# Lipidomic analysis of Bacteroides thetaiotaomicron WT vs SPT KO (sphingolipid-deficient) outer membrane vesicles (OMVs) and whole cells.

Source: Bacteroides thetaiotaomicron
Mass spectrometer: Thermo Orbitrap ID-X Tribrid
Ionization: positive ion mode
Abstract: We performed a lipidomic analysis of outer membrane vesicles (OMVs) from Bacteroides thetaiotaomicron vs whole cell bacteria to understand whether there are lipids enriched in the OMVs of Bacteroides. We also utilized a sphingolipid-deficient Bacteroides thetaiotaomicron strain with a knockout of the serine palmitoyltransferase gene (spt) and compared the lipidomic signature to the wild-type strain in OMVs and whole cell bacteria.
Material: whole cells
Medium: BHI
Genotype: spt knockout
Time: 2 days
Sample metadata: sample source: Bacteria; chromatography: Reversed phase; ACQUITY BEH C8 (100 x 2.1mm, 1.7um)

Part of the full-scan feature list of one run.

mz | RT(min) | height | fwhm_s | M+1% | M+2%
669.449 | 7.99 | 1.9e6 | 3 | 78 | -
688.423 | 7.99 | 1.9e6 | 4 | 36 | 8
994.183 | 7.99 | 8.8e5 | 2 | 113 | -
1343.907 | 7.99 | 7.2e5 | 3 | 114 | 42
562.444 | 7.99 | 5.4e5 | 5 | 28 | -
1016.165 | 7.99 | 4.7e5 | 3 | 110 | -
1322.427 | 7.99 | 4.5e5 | 2 | 37 | -
818.381 | 7.99 | 3.9e5 | 5 | 46 | -
662.476 | 8.00 | 7.7e5 | 8 | - | -
611.500 | 8.00 | 3.7e5 | 4 | 39 | -
1290.979 | 8.02 | 2.2e6 | 3 | 81 | 35
285.242 | 8.02 | 1.6e6 | 3 | 18 | -
271.227 | 8.02 | 1.4e6 | 3 | 16 | -
1019.846 | 8.02 | 1.4e6 | 6 | 64 | 25
664.966 | 8.02 | 5.3e5 | 4 | 88 | -
537.488 | 8.02 | 7.5e6 | 4 | 39 | 7
814.545 | 8.02 | 7.2e6 | 4 | 43 | 11
516.462 | 8.02 | 5.8e6 | 4 | 31 | 5
797.518 | 8.02 | 5.7e6 | 4 | 44 | 12
481.425 | 8.02 | 4.9e6 | 4 | 33 | 5
1446.986 | 8.02 | 8.2e5 | 4 | 95 | 41
499.436 | 8.02 | 6.2e5 | 4 | 36 | -
641.510 | 8.03 | 4.0e7 | 3 | 41 | 9
663.492 | 8.03 | 1.9e7 | 3 | 43 | 9
658.537 | 8.03 | 4.2e6 | 3 | 40 | 9
623.500 | 8.03 | 2.8e6 | 3 | 38 | 8
1303.995 | 8.03 | 1.9e6 | 2 | 73 | 39
819.500 | 8.03 | 1.5e6 | 4 | 43 | 14
835.465 | 8.03 | 1.1e6 | 4 | 39 | 11
1299.040 | 8.03 | 1.0e6 | 2 | 77 | 37
1282.013 | 8.03 | 4.5e5 | 2 | 95 | 43
299.258 | 8.04 | 4.9e5 | 3 | 17 | -
747.445 | 8.04 | 4.6e5 | 6 | - | -
679.457 | 8.04 | 1.5e6 | 5 | 36 | 11
685.474 | 8.04 | 3.9e5 | 5 | - | -
712.492 | 8.05 | 4.8e5 | 3 | 35 | -
313.274 | 8.06 | 3.6e5 | 3 | 23 | -
521.418 | 8.07 | 7.8e6 | 7 | 33 | 5
537.392 | 8.08 | 4.3e5 | 7 | 39 | -
722.497 | 8.10 | 1.2e6 | 4 | 42 | 34
611.500 | 8.10 | 4.9e5 | 3 | 39 | 7
441.298 | 8.13 | 2.9e6 | 9 | 28 | 4
547.433 | 8.18 | 4.5e5 | 3 | 39 | -
554.478 | 8.21 | 5.5e6 | 3 | 37 | 6
576.460 | 8.21 | 1.4e6 | 3 | 35 | 7
625.515 | 8.21 | 1.0e6 | 3 | 41 | 9
770.426 | 8.21 | 9.8e5 | 9 | 46 | 11
748.444 | 8.21 | 9.6e5 | 7 | 46 | 12
708.455 | 8.21 | 9.1e5 | 8 | 38 | 9
647.497 | 8.21 | 6.2e5 | 3 | 44 | 12
723.433 | 8.21 | 3.8e5 | 5 | 68 | -
712.442 | 8.21 | 3.3e5 | 4 | 91 | -
686.473 | 8.22 | 8.1e6 | 4 | 38 | 8
1349.957 | 8.22 | 1.7e6 | 3 | 78 | 32
702.438 | 8.22 | 1.5e6 | 5 | 39 | 9
683.465 | 8.22 | 1.5e6 | 3 | 79 | -
762.460 | 8.22 | 6.6e5 | 7 | 38 | 12
694.456 | 8.22 | 5.2e5 | 3 | 74 | -
832.396 | 8.22 | 4.1e5 | 9 | 37 | -
1371.939 | 8.22 | 4.1e5 | 3 | 114 | 50
1217.962 | 8.22 | 3.9e5 | 2 | 70 | 31
664.491 | 8.23 | 9.5e7 | 3 | 39 | 9
1327.975 | 8.23 | 1.0e7 | 2 | 78 | 31
523.472 | 8.23 | 2.6e6 | 3 | 37 | 7
828.560 | 8.23 | 1.7e6 | 5 | 45 | 17
811.533 | 8.23 | 1.5e6 | 5 | 39 | 11
678.982 | 8.23 | 9.9e5 | 3 | 78 | -
1015.207 | 8.23 | 5.4e5 | 3 | 112 | -
833.515 | 8.23 | 3.9e5 | 6 | 48 | -
1358.442 | 8.23 | 3.9e5 | 2 | 43 | -
1026.198 | 8.23 | 3.3e5 | 3 | 167 | -
655.526 | 8.23 | 3.4e7 | 3 | 41 | 9
677.507 | 8.23 | 1.4e7 | 3 | 42 | 8
1319.010 | 8.23 | 4.3e6 | 2 | 80 | 35
672.552 | 8.23 | 4.2e6 | 3 | 39 | 9
637.515 | 8.23 | 2.3e6 | 3 | 38 | 9
551.504 | 8.23 | 1.8e6 | 5 | 37 | 7
1332.026 | 8.23 | 9.8e5 | 2 | 70 | 36
1327.071 | 8.23 | 7.6e5 | 2 | 92 | 41
1340.990 | 8.23 | 6.5e5 | 2 | 75 | 23
1475.017 | 8.23 | 5.1e5 | 3 | 84 | 34
1010.724 | 8.23 | 3.8e5 | 3 | 142 | -
697.955 | 8.23 | 3.6e5 | 3 | 101 | -
761.460 | 8.24 | 3.9e5 | 7 | - | -
693.473 | 8.25 | 1.2e6 | 7 | 37 | 9
699.490 | 8.25 | 3.7e5 | 7 | 36 | -
676.491 | 8.26 | 7.6e5 | 11 | - | -
581.454 | 8.27 | 4.3e5 | 2 | 39 | -
535.433 | 8.29 | 1.8e7 | 6 | 34 | 5
530.478 | 8.29 | 1.4e7 | 3 | 34 | 6
1047.878 | 8.29 | 1.4e7 | 3 | 68 | 25
495.441 | 8.29 | 9.0e6 | 3 | 36 | 5
299.258 | 8.29 | 3.6e6 | 3 | 19 | 1
271.227 | 8.29 | 2.8e6 | 3 | 16 | -
513.451 | 8.29 | 1.4e6 | 3 | 32 | 6
551.407 | 8.29 | 9.5e5 | 6 | 36 | 6
1042.923 | 8.29 | 4.5e5 | 2 | 57 | 27
680.547 | 8.32 | 4.1e5 | 4 | 52 | 9
313.274 | 8.32 | 3.4e5 | 5 | 22 | -
953.742 | 8.32 | 7.4e5 | 7 | 67 | 24
738.507 | 8.34 | 7.7e5 | 3 | 43 | 10
285.242 | 8.34 | 6.3e5 | 3 | 15 | -
597.449 | 8.35 | 4.2e5 | 3 | 39 | -
497.397 | 8.35 | 3.5e5 | 4 | 34 | -
702.507 | 8.36 | 4.9e5 | 3 | 43 | 10
441.298 | 8.38 | 2.7e6 | 9 | 28 | -
726.507 | 8.38 | 4.9e5 | 3 | 43 | 11
568.494 | 8.41 | 4.4e6 | 3 | 39 | 7
590.476 | 8.41 | 5.0e5 | 3 | 44 | 8
639.531 | 8.41 | 4.4e5 | 3 | 40 | 9
561.449 | 8.43 | 5.1e5 | 4 | 38 | 7
550.629 | 8.45 | 5.7e5 | 3 | 44 | 10
690.507 | 8.45 | 1.2e6 | 3 | 40 | 10
846.412 | 8.47 | 5.3e5 | 4 | 48 | 10
798.457 | 8.47 | 4.6e5 | 4 | 37 | -
852.429 | 8.47 | 3.8e5 | 6 | 40 | -
678.506 | 8.47 | 1.1e8 | 3 | 41 | 9
700.489 | 8.47 | 1.2e7 | 3 | 40 | 9
697.481 | 8.47 | 2.6e6 | 3 | 78 | -
716.454 | 8.47 | 2.2e6 | 4 | 44 | 8
762.459 | 8.47 | 1.4e6 | 3 | 42 | 12
784.441 | 8.47 | 1.4e6 | 4 | 42 | 8
722.471 | 8.47 | 1.4e6 | 4 | 37 | 9
1036.230 | 8.47 | 1.1e6 | 2 | 118 | -
1047.221 | 8.47 | 9.4e5 | 3 | 119 | -
708.472 | 8.47 | 7.8e5 | 3 | 84 | -
1399.970 | 8.47 | 7.7e5 | 3 | 88 | 40
776.475 | 8.47 | 7.4e5 | 3 | 39 | 11
737.448 | 8.47 | 7.0e5 | 3 | 68 | -
726.457 | 8.47 | 6.0e5 | 3 | 87 | -
1058.212 | 8.47 | 5.6e5 | 3 | 134 | -
1396.961 | 8.47 | 5.3e5 | 2 | 105 | -
1069.203 | 8.47 | 5.0e5 | 3 | 119 | -
1421.952 | 8.47 | 4.7e5 | 3 | 99 | 36
1393.953 | 8.47 | 4.7e5 | 3 | 120 | 49
1066.195 | 8.47 | 3.9e5 | 2 | 114 | -
1388.977 | 8.47 | 3.5e5 | 2 | 140 | -
1356.006 | 8.48 | 1.4e7 | 2 | 83 | 35
537.488 | 8.48 | 2.7e6 | 3 | 34 | 7
1377.988 | 8.48 | 2.6e6 | 2 | 96 | 38
1347.041 | 8.48 | 7.5e5 | 2 | 82 | 39
719.463 | 8.48 | 7.3e5 | 3 | 70 | -
1378.489 | 8.48 | 5.0e5 | 2 | 56 | -
1374.980 | 8.48 | 4.5e5 | 2 | 132 | -
1385.972 | 8.48 | 3.8e5 | 2 | 157 | -
691.523 | 8.49 | 2.2e6 | 2 | 41 | 9
565.519 | 8.53 | 4.0e5 | 3 | 46 | -
299.258 | 8.54 | 2.0e6 | 3 | 18 | -
285.242 | 8.54 | 1.7e6 | 3 | 20 | -
842.576 | 8.54 | 4.5e5 | 3 | 49 | 14
669.542 | 8.54 | 6.4e6 | 3 | 42 | 10
686.568 | 8.54 | 8.3e5 | 6 | 44 | 10
707.489 | 8.54 | 5.8e5 | 3 | 43 | 11
651.531 | 8.54 | 4.3e5 | 3 | 32 | 8
544.494 | 8.55 | 2.1e7 | 3 | 36 | 6
1075.909 | 8.55 | 1.9e7 | 3 | 73 | 27
509.457 | 8.55 | 1.1e7 | 3 | 36 | 6
527.467 | 8.55 | 1.9e6 | 3 | 33 | 6
1070.954 | 8.55 | 5.8e5 | 2 | 68 | 24
611.420 | 8.55 | 3.5e5 | 3 | 37 | 8
549.449 | 8.56 | 2.2e7 | 7 | 35 | 6
313.274 | 8.56 | 4.1e6 | 3 | 20 | 1
271.227 | 8.56 | 2.8e6 | 3 | 17 | -
565.423 | 8.56 | 1.0e6 | 7 | 39 | 6
967.758 | 8.56 | 1.1e6 | 7 | 68 | 23
515.413 | 8.59 | 1.1e6 | 3 | 30 | 5
537.395 | 8.59 | 9.6e5 | 4 | 35 | 6
532.440 | 8.59 | 7.8e5 | 3 | 28 | 5
716.523 | 8.60 | 8.1e5 | 3 | 41 | 13
623.465 | 8.60 | 4.8e5 | 3 | 43 | 10
611.465 | 8.60 | 4.2e5 | 3 | 42 | 9
740.523 | 8.62 | 9.3e5 | 3 | 42 | 11
692.522 | 8.67 | 3.0e7 | 4 | 42 | 10
714.505 | 8.67 | 2.8e6 | 3 | 39 | 8
1384.038 | 8.67 | 9.3e5 | 2 | 89 | 34
730.470 | 8.67 | 9.1e5 | 4 | 43 | 10
798.457 | 8.67 | 7.7e5 | 5 | 42 | 9
736.487 | 8.67 | 6.3e5 | 4 | 43 | 9
704.523 | 8.67 | 6.3e5 | 6 | 41 | 9
776.475 | 8.67 | 6.1e5 | 4 | 42 | 10
711.496 | 8.67 | 4.3e5 | 3 | 90 | -
677.409 | 8.67 | 3.5e5 | 5 | 50 | -
551.504 | 8.68 | 5.2e5 | 4 | 40 | 9
575.341 | 8.68 | 5.1e5 | 6 | - | -
575.465 | 8.68 | 7.5e5 | 6 | 32 | 7
582.509 | 8.71 | 5.9e5 | 5 | 37 | 10
1089.925 | 8.72 | 5.6e5 | 4 | 72 | 30
683.557 | 8.73 | 6.6e6 | 3 | 43 | 10
700.584 | 8.73 | 1.2e6 | 3 | 42 | 10
705.539 | 8.73 | 1.1e6 | 3 | 41 | 8
665.547 | 8.73 | 3.7e5 | 3 | 35 | 12
721.504 | 8.73 | 7.2e5 | 3 | 44 | 13
609.486 | 8.76 | 3.9e5 | 3 | 48 | 9
327.289 | 8.77 | 7.7e5 | 3 | 21 | -
271.227 | 8.77 | 5.0e5 | 3 | 16 | -
982.777 | 8.77 | 7.8e5 | 8 | 36 | -
563.465 | 8.78 | 2.3e7 | 9 | 37 | 7
579.439 | 8.78 | 9.6e5 | 9 | 34 | 5
625.435 | 8.78 | 4.0e5 | 3 | 39 | 11
558.510 | 8.79 | 2.1e7 | 3 | 38 | 7
1103.940 | 8.79 | 1.4e7 | 3 | 73 | 28
523.472 | 8.79 | 9.3e6 | 3 | 34 | 6
299.258 | 8.79 | 6.5e6 | 3 | 20 | 2
541.483 | 8.79 | 1.7e6 | 3 | 32 | 6
981.774 | 8.79 | 1.1e6 | 9 | - | -
754.620 | 8.80 | 1.1e6 | 3 | 44 | 12
313.274 | 8.80 | 7.5e5 | 6 | 21 | -
285.242 | 8.80 | 5.7e5 | 6 | - | -
637.481 | 8.85 | 8.2e5 | 3 | 38 | 9
625.480 | 8.88 | 6.1e5 | 3 | 41 | 8
601.481 | 8.89 | 4.8e5 | 3 | 38 | 8
596.525 | 8.90 | 8.2e5 | 3 | 36 | 8
442.301 | 8.90 | 7.5e5 | 13 | 16 | -
780.635 | 8.91 | 1.3e6 | 3 | 51 | 15
718.539 | 8.91 | 9.6e5 | 3 | 39 | 9
441.298 | 8.94 | 2.7e6 | 13 | - | -
706.538 | 8.94 | 7.5e6 | 3 | 42 | 9
728.521 | 8.94 | 6.2e5 | 3 | 43 | 10
589.480 | 8.98 | 8.1e5 | 3 | 36 | 8
584.525 | 8.98 | 3.4e5 | 3 | 40 | 9
572.525 | 9.02 | 2.7e7 | 3 | 38 | 8
1131.972 | 9.02 | 1.5e7 | 3 | 75 | 30
537.488 | 9.02 | 9.7e6 | 3 | 38 | 6
313.274 | 9.02 | 4.6e6 | 3 | 20 | 2
299.258 | 9.02 | 4.2e6 | 3 | 20 | 2
555.499 | 9.02 | 2.0e6 | 3 | 34 | 7
1127.017 | 9.02 | 5.6e5 | 2 | 69 | 31
639.451 | 9.02 | 4.9e5 | 3 | 39 | 7
577.480 | 9.03 | 2.5e7 | 5 | 37 | 7
995.789 | 9.03 | 1.2e6 | 6 | 62 | 23
593.454 | 9.03 | 9.6e5 | 6 | 38 | 6
610.184 | 9.04 | 1.0e6 | 3 | 50 | 31
720.554 | 9.12 | 1.6e6 | 5 | 43 | 10
639.496 | 9.12 | 1.0e6 | 3 | 41 | 9
615.496 | 9.13 | 8.4e5 | 3 | 42 | 8
603.496 | 9.17 | 5.1e5 | 5 | 48 | 10
565.567 | 9.17 | 4.1e5 | 3 | 40 | 10
1009.805 | 9.21 | 4.4e5 | 6 | 72 | 21
548.504 | 9.21 | 3.4e7 | 3 | 40 | 7
553.459 | 9.21 | 1.2e7 | 4 | 38 | 7
591.496 | 9.21 | 1.2e7 | 5 | 39 | 8
586.541 | 9.21 | 8.2e6 | 4 | 39 | 8
475.415 | 9.21 | 6.9e6 | 3 | 35 | 6
419.352 | 9.21 | 3.0e6 | 3 | 27 | 4
1121.966 | 9.21 | 2.6e6 | 3 | 82 | 30
551.504 | 9.21 | 2.1e6 | 5 | 38 | 7
1160.003 | 9.21 | 1.4e6 | 3 | 80 | 35
531.477 | 9.21 | 1.2e6 | 3 | 38 | 7
327.289 | 9.21 | 1.1e6 | 3 | 26 | -
299.258 | 9.21 | 1.0e6 | 3 | 18 | -
971.768 | 9.21 | 5.0e5 | 4 | 66 | 24
569.514 | 9.21 | 4.7e5 | 3 | 46 | 8
607.470 | 9.21 | 4.1e5 | 5 | 34 | -
589.531 | 9.21 | 3.3e5 | 3 | 38 | 11
569.433 | 9.22 | 1.2e6 | 4 | 40 | 6
1083.929 | 9.22 | 4.0e5 | 3 | 72 | 28
663.454 | 9.26 | 2.3e7 | 3 | 45 | 11
680.481 | 9.26 | 5.6e6 | 3 | 44 | 11
721.507 | 9.26 | 1.4e6 | 3 | 43 | 10
1253.943 | 9.26 | 1.1e6 | 2 | 85 | 35
1342.927 | 9.26 | 6.7e5 | 2 | 84 | 48
1215.906 | 9.26 | 4.8e5 | 3 | 90 | 38
685.436 | 9.27 | 5.6e6 | 4 | 47 | 11
701.410 | 9.27 | 3.4e5 | 4 | 46 | -
617.388 | 9.37 | 9.6e5 | 17 | 44 | 14
617.512 | 9.43 | 7.9e5 | 3 | 41 | 7
605.512 | 9.47 | 5.7e6 | 3 | 39 | 8
600.557 | 9.47 | 2.2e6 | 3 | 38 | 7
565.519 | 9.47 | 4.8e5 | 3 | 40 | 8
684.203 | 9.62 | 1.2e6 | 3 | 55 | 35
619.527 | 9.63 | 1.5e6 | 5 | 38 | 7
614.572 | 9.63 | 5.2e5 | 5 | 38 | 9
679.431 | 9.66 | 5.7e5 | 3 | 47 | 10
701.413 | 9.66 | 5.1e5 | 3 | 45 | 9
647.459 | 10.05 | 5.1e6 | 3 | 48 | 11
669.441 | 10.05 | 9.4e5 | 3 | 46 | 12
685.415 | 10.05 | 4.1e5 | 3 | 44 | 9
758.222 | 10.18 | 8.4e5 | 3 | 64 | 48
832.241 | 10.69 | 5.9e5 | 3 | 78 | 61
877.684 | 10.81 | 3.6e5 | 2 | 79 | 23
896.738 | 10.86 | 3.8e5 | 3 | 54 | 23
330.337 | 10.98 | 5.8e5 | 48 | 22 | -
906.260 | 11.16 | 5.3e5 | 3 | 78 | 71
731.475 | 11.23 | 3.8e5 | 15 | 53 | 24
789.689 | 11.43 | 4.5e5 | 3 | 51 | 14
807.606 | 11.52 | 8.1e5 | 3 | 59 | 19
802.650 | 11.52 | 4.5e5 | 3 | 56 | 17
981.279 | 11.61 | 5.1e5 | 3 | 82 | 49
980.278 | 11.61 | 4.7e5 | 3 | - | -
228.933 | 11.82 | 1.1e6 | 40 | - | -
861.652 | 11.91 | 1.5e6 | 3 | 64 | 21
856.697 | 11.91 | 7.2e5 | 3 | 68 | 23
1054.298 | 12.07 | 4.3e5 | 3 | 105 | 93
875.668 | 12.10 | 1.9e7 | 3 | 67 | 23
870.713 | 12.10 | 1.4e7 | 3 | 66 | 22
891.642 | 12.10 | 1.0e6 | 3 | 66 | 27
854.692 | 12.10 | 5.8e5 | 3 | 40 | 16
853.686 | 12.10 | 5.0e5 | 3 | - | -
242.949 | 12.16 | 7.7e5 | 57 | - | -
1229.926 | 12.28 | 3.8e5 | 14 | - | -
228.933 | 12.48 | 1.5e6 | 40 | - | -
929.715 | 12.54 | 8.6e5 | 3 | 69 | 26
924.760 | 12.54 | 3.8e5 | 3 | 72 | 32
228.933 | 12.57 | 1.5e6 | 10 | - | -
1243.942 | 12.57 | 3.6e5 | 16 | 76 | -
1128.316 | 12.61 | 3.6e5 | 4 | 94 | 90
943.730 | 12.78 | 1.3e7 | 3 | 73 | 28
938.775 | 12.78 | 9.2e6 | 3 | 73 | 28
959.704 | 12.78 | 8.2e5 | 4 | 79 | 31
922.755 | 12.78 | 3.7e5 | 4 | 66 | 23
400.879 | 13.16 | 3.5e5 | 235 | - | -
214.918 | 13.16 | 1.2e6 | 12 | - | -
242.949 | 13.37 | 1.1e6 | 95 | - | -
455.313 | 13.38 | 4.6e5 | 111 | - | -
386.864 | 13.38 | 3.4e5 | 225 | - | -
317.324 | 13.40 | 3.8e5 | 227 | - | -
442.301 | 13.43 | 1.6e6 | 268 | - | -
508.882 | 13.43 | 4.1e5 | 82 | 16 | -
432.896 | 13.46 | 3.6e5 | 123 | 10 | -
376.902 | 13.51 | 3.6e5 | 46 | - | -
310.936 | 13.52 | 7.7e5 | 119 | - | -
610.808 | 13.52 | 5.1e5 | 48 | 16 | -
228.933 | 13.53 | 2.4e6 | 68 | - | -
214.918 | 13.53 | 1.6e6 | 21 | - | -
378.924 | 13.53 | 4.6e5 | 113 | - | -
358.891 | 13.53 | 1.4e6 | 56 | 8 | -
570.852 | 13.53 | 3.6e5 | 55 | - | -
260.959 | 13.54 | 5.0e5 | 105 | - | -
316.321 | 13.55 | 1.8e6 | 261 | - | -
494.866 | 13.55 | 7.3e5 | 79 | 12 | -
502.865 | 13.55 | 5.2e5 | 60 | - | -
686.794 | 13.55 | 3.4e5 | 43 | - | -
441.298 | 13.55 | 5.4e6 | 271 | - | -
214.918 | 13.56 | 1.7e6 | 2 | - | -
624.824 | 13.56 | 4.0e5 | 51 | - | -
364.908 | 13.57 | 9.3e5 | 107 | 9 | -
289.293 | 13.57 | 8.5e5 | 249 | - | -
296.921 | 13.57 | 1.4e6 | 107 | - | -
426.879 | 13.57 | 1.3e6 | 65 | - | -
372.907 | 13.57 | 8.3e5 | 89 | - | -
440.894 | 13.57 | 8.1e5 | 87 | 12 | -
344.876 | 13.58 | 1.0e6 | 53 | - | -
288.290 | 13.59 | 4.5e6 | 256 | - | -
474.833 | 13.59 | 7.0e5 | 49 | - | -
1011.793 | 13.59 | 6.3e5 | 4 | 77 | 32
350.893 | 13.61 | 9.1e5 | 80 | 8 | -
246.944 | 13.61 | 6.9e5 | 75 | - | -
556.837 | 13.61 | 5.9e5 | 58 | - | -
288.922 | 13.62 | 1.0e6 | 132 | - | -
488.849 | 13.62 | 8.7e5 | 50 | - | -
412.863 | 13.62 | 9.6e5 | 65 | - | -
480.850 | 13.62 | 7.9e5 | 75 | - | -
542.821 | 13.64 | 5.6e5 | 50 | - | -
418.880 | 13.64 | 4.9e5 | 89 | - | -
548.838 | 13.68 | 3.8e5 | 69 | - | -
282.905 | 13.68 | 1.0e6 | 72 | - | -
214.918 | 13.75 | 1.3e6 | 9 | - | -
454.851 | 13.75 | 3.5e5 | 184 | 9 | -
214.918 | 14.18 | 4.8e5 | 2 | - | -
242.949 | 14.25 | 9.1e5 | 10 | - | -
344.876 | 14.25 | 7.2e5 | 7 | 7 | -
474.834 | 14.25 | 6.7e5 | 6 | 9 | 3
260.959 | 14.25 | 3.7e5 | 10 | 5 | -
228.933 | 14.26 | 1.6e6 | 10 | 5 | -
358.891 | 14.26 | 1.1e6 | 8 | - | -
246.944 | 14.26 | 4.3e5 | 12 | - | -
488.849 | 14.27 | 8.1e5 | 7 | 9 | 3
372.907 | 14.28 | 7.0e5 | 8 | 9 | -
502.865 | 14.28 | 4.6e5 | 8 | - | -
214.918 | 14.28 | 8.9e5 | 10 | - | -
448.834 | 14.29 | 3.3e5 | 9 | 8 | -
318.876 | 14.30 | 3.7e5 | 12 | - | -
462.850 | 14.32 | 4.1e5 | 9 | 10 | -
332.892 | 14.33 | 4.3e5 | 14 | - | -
